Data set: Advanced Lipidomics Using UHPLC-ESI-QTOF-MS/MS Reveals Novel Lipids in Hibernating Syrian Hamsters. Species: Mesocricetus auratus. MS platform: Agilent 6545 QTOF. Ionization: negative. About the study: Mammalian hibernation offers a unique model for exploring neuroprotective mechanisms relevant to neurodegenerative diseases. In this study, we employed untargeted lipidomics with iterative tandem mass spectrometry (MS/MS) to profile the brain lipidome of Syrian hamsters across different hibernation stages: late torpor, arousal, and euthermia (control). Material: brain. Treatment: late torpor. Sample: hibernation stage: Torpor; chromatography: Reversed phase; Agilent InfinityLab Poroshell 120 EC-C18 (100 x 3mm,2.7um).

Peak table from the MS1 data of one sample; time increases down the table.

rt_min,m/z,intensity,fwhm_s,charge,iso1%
11.13,471.280,1.6e3,28,-,-
11.13,844.579,8.8e2,11,-,-
11.14,887.617,1.3e3,16,-,-
11.14,1472.148,1.0e3,8,-,-
11.15,842.606,1.0e3,7,-,-
11.15,110.991,7.2e2,6,-,-
11.15,633.364,6.8e2,12,-,-
11.15,442.264,6.7e2,13,-,-
11.16,116.928,2.7e3,104,-,-
11.16,888.594,1.1e3,7,1,69
11.16,936.630,7.9e2,8,-,-
11.16,381.244,7.1e2,18,-,-
11.16,337.204,6.6e2,27,-,-
11.16,1098.625,2.0e3,7,1,57
11.16,868.595,8.1e2,7,-,-
11.16,186.113,6.7e2,14,-,-
11.17,1016.623,4.7e3,7,1,56
11.17,768.553,3.3e3,9,-,-
11.17,1096.805,2.4e3,7,1,71
11.17,815.619,2.1e3,7,-,-
11.17,1110.820,1.9e3,7,-,-
11.17,1140.613,1.5e3,8,1,62
11.17,1473.152,1.1e3,6,1,50
11.17,915.613,9.3e2,4,1,74
11.17,1058.611,9.1e2,9,1,51
11.17,812.569,9.0e2,8,-,-
11.17,795.613,7.7e2,4,-,-
11.17,194.081,7.1e2,18,-,-
11.18,934.620,4.5e3,7,1,52
11.18,874.557,3.7e3,6,-,-
11.18,850.544,3.1e3,8,1,54
11.18,1062.820,2.8e3,6,1,51
11.18,1076.835,2.1e3,7,1,63
11.18,1082.789,2.0e3,6,1,67
11.18,869.647,1.9e3,6,-,-
11.18,888.633,1.6e3,7,1,48
11.18,956.561,1.4e3,8,1,59
11.18,1076.642,1.2e3,6,1,54
11.18,1026.854,1.1e3,7,-,-
11.18,1542.235,9.0e2,4,1,108
11.18,1090.849,8.8e2,8,-,-
11.18,583.371,8.1e2,14,-,-
11.18,1222.616,8.0e2,7,-,-
11.18,495.441,7.5e2,16,-,-
11.18,1118.631,7.5e2,5,1,67
11.18,304.047,7.5e2,36,-,-
11.18,1040.566,7.4e2,5,-,-
11.18,582.390,7.1e2,3,-,-
11.19,1048.805,2.7e3,6,1,67
11.19,854.577,1.7e3,8,1,80
11.19,522.277,7.9e2,19,-,-
11.19,1038.563,7.8e2,6,-,-
11.19,900.568,7.7e2,6,-,-
11.19,236.103,7.1e2,5,-,-
11.19,663.521,6.5e2,7,-,-
11.19,1564.182,6.5e2,3,1,114
11.20,769.557,2.0e3,8,-,-
11.20,1054.885,1.4e3,8,1,81
11.20,1111.824,1.2e3,6,-,-
11.21,875.560,2.0e3,8,-,-
11.21,127.075,9.3e2,33,-,-
11.21,294.179,8.5e2,8,-,-
11.21,1027.857,7.1e2,6,-,-
11.21,874.625,6.7e2,3,-,-
11.21,703.568,1.1e3,8,-,-
11.21,221.153,6.6e2,17,-,-
11.22,924.692,3.0e3,4,1,39
11.22,253.216,1.1e3,49,-,-
11.22,1124.641,7.1e2,5,-,-
11.22,255.197,6.5e2,7,-,-
11.23,956.611,5.1e3,4,1,68
11.23,928.584,3.7e3,4,1,53
11.23,1498.164,3.7e3,6,1,93
11.23,896.660,3.5e3,5,1,57
11.23,876.559,1.9e3,6,1,50
11.23,1042.638,1.9e3,6,1,65
11.23,1074.820,1.5e3,4,1,65
11.23,1088.836,1.4e3,4,1,54
11.23,708.307,1.0e3,8,-,-
11.23,1102.851,9.0e2,3,1,66
11.23,306.217,8.5e2,13,-,-
11.23,837.575,8.4e2,3,1,79
11.23,691.553,8.2e2,11,-,-
11.23,355.284,7.7e2,14,-,-
11.23,483.302,7.5e2,14,-,-
11.23,824.524,7.1e2,7,-,-
11.23,1136.835,6.5e2,4,-,-
11.24,842.631,3.3e3,5,1,53
11.24,881.648,3.1e3,5,-,-
11.24,822.627,1.2e3,5,1,53
11.24,841.633,1.1e3,2,-,-
11.24,928.671,9.6e2,4,-,-
11.24,1108.805,9.2e2,3,-,-
11.24,1122.821,9.0e2,4,-,-
11.25,1522.164,1.6e3,4,1,91
11.25,1055.558,1.2e3,10,-,-
11.25,784.502,1.2e3,10,-,-
11.25,1501.172,7.2e2,5,-,-
11.25,461.333,7.1e2,8,-,-
11.26,1524.178,3.4e3,5,1,81
